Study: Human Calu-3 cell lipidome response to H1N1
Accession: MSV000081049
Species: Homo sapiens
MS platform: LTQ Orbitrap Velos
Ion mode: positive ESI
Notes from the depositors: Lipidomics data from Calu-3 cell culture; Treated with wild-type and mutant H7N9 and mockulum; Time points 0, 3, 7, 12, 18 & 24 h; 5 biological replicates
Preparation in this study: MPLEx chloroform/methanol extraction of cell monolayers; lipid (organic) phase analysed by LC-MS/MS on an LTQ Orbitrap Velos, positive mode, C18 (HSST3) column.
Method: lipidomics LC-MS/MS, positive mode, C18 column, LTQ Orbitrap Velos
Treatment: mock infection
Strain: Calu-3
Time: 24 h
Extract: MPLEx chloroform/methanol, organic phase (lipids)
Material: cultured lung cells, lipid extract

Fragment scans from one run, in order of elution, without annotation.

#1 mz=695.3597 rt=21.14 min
strong (>30%): 610.4496
medium (5-30%): 686.7296 677.5191 659.6116 597.4910 625.0155
weak (<5%): 350.2790 592.2325 415.8566 508.5563 204.1135 184.2205 554.4893 320.1112 619.5007 635.6077 622.0002 639.1826

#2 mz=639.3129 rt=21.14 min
strong (>30%): 583.2493 527.1868
medium (5-30%): 582.2471 526.1843 639.3124 394.0903 395.0922
weak (<5%): 393.0870

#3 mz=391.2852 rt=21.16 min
strong (>30%): 279.1819 251.1375 149.0257 373.2961 261.1168
medium (5-30%): 166.9218 383.3010 355.2603 349.2347 266.3197 348.4091 333.3625 260.1057 207.1924 112.9673 345.1074 223.1153 331.1842 233.0868 121.8586 307.2822
weak (<5%): 247.1658

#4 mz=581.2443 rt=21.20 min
strong (>30%): 581.2446 525.1814
medium (5-30%): 393.0877 526.1850 337.0247 469.1193
weak (<5%): 394.0912

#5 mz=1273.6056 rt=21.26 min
strong (>30%): 637.3003 581.2289
medium (5-30%): 525.2166

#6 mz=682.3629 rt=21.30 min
strong (>30%): 581.2428 525.1804 393.0857
medium (5-30%): 337.0238 469.1196 637.3104
weak (<5%): 147.1169

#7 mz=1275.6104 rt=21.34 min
strong (>30%): 638.3456 582.2445 639.3180 637.3473 581.2161 583.3477
medium (5-30%): 526.1383 527.1533

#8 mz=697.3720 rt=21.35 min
strong (>30%): 581.2422 637.3059
medium (5-30%): 525.1704 659.2853 469.0971
weak (<5%): 509.1272

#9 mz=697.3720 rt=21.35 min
strong (>30%): 637.4237
medium (5-30%): 659.2849 636.7557 442.4082 573.6160
weak (<5%): 659.9263

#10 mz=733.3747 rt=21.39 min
strong (>30%): 703.9532 658.0466 656.2357 659.3969 184.8534 689.5519 677.2324
medium (5-30%): 390.0553 638.2767 527.0004 450.1219 652.0819

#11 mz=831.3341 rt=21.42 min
strong (>30%): 659.4043 796.4526 493.4965 547.7965 525.1354 813.4874 679.5559 545.4301 183.9801
medium (5-30%): 822.4238 463.5598 497.3894

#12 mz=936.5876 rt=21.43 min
strong (>30%): 892.9747 701.4224 913.3271 891.7129 638.2525 880.4344 878.8226 669.4088 878.1503 874.0952 755.5469 787.4105
medium (5-30%): 894.3936 567.9038 919.8134 379.8512 754.8828 660.3844

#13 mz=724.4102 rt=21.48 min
strong (>30%): 724.4097
medium (5-30%): 712.3589 536.3378 487.4855 706.8590 327.3022 581.2818
weak (<5%): 623.3088

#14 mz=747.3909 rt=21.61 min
strong (>30%): 463.2354 184.0733 662.3693 429.7011 660.5134 730.1996
medium (5-30%): 683.4717 388.3441 649.7175 585.2534 672.6818 714.2625 605.7320 606.7689 719.5345 712.4481 720.3888 724.4939 729.2122 737.4689 711.4224 686.4746

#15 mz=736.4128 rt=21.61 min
strong (>30%): 100.1123
medium (5-30%): 184.0731

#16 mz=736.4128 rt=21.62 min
strong (>30%): 625.0679 719.3590 681.2555 659.4357 663.4966 718.2445
medium (5-30%): 217.2397 573.2260 547.5877 456.1770 656.2386 635.2283 367.2893 695.0850 697.2880 699.1403 658.4348 632.2374 603.5083 657.2778 680.3933 281.0989

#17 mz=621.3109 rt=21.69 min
strong (>30%): 565.2424 353.1747
medium (5-30%): 565.8437 593.2659 351.3876 575.1071 239.0255 561.0898 603.5651 536.1282 155.1198

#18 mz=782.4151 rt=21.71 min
strong (>30%): 184.0731 146.9817
medium (5-30%): 577.5181 661.2839 699.2085 560.2069
weak (<5%): 620.2974 100.8494 666.5089 108.8541 102.9266 573.1309 97.0794

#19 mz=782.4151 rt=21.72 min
strong (>30%): 723.5159
medium (5-30%): 722.3490 599.6403 764.5402 724.6389 660.2958 184.1758
weak (<5%): 685.3669 710.4169 437.3626 519.2380

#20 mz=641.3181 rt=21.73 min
strong (>30%): 585.2540 584.2518
medium (5-30%): 529.1907 528.1888 641.3170 396.0949 395.0928 527.1843 397.0965

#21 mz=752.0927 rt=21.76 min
strong (>30%): 143.0703 115.0755
medium (5-30%): 171.0650 647.0507 125.0598

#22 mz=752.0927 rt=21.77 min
strong (>30%): 735.0658
medium (5-30%): 734.4264 170.9954

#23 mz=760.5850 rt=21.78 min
strong (>30%): 183.9911
medium (5-30%): 743.4703 675.2965 701.2600 742.4067 505.1830 543.3280
weak (<5%): 547.3021 283.3000 297.2086 575.4593 431.1010

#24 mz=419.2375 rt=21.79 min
strong (>30%): 297.0784 221.0455
medium (5-30%): 117.0081 193.0455 219.0310

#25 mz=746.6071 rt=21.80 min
strong (>30%): 661.3206 183.9962 746.6116
medium (5-30%): 728.4329 686.4867 684.5292 729.4680 659.3441 662.4783 657.4467 703.6461 547.4058 623.5500 605.4915 594.9456
weak (<5%): 463.2134 704.8418 339.7687

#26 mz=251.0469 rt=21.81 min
strong (>30%): 233.1195
medium (5-30%): 205.2086 117.1171 175.0043 215.1631 193.1859 137.0504 151.1715 149.1815 209.2286 131.0651 153.0630 99.1297 222.2225
weak (<5%): 107.1213 181.1924 105.1079

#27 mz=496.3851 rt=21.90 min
strong (>30%): 104.1071 184.0731 133.0859
medium (5-30%): 177.1121 283.1752 364.0193

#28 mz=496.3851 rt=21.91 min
strong (>30%): 479.4395
medium (5-30%): 478.3274 104.1170 184.0899 435.4260

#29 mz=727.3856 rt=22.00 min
strong (>30%): 669.3221 667.4756
medium (5-30%): 709.4948 717.7848 704.8707 666.5826 670.0927 445.2997 509.2061
weak (<5%): 606.1494 700.3597 683.5940

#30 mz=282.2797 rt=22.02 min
strong (>30%): 265.2477 247.2736
medium (5-30%): 165.1528 184.1542 149.1736
weak (<5%): 246.2826 134.1787
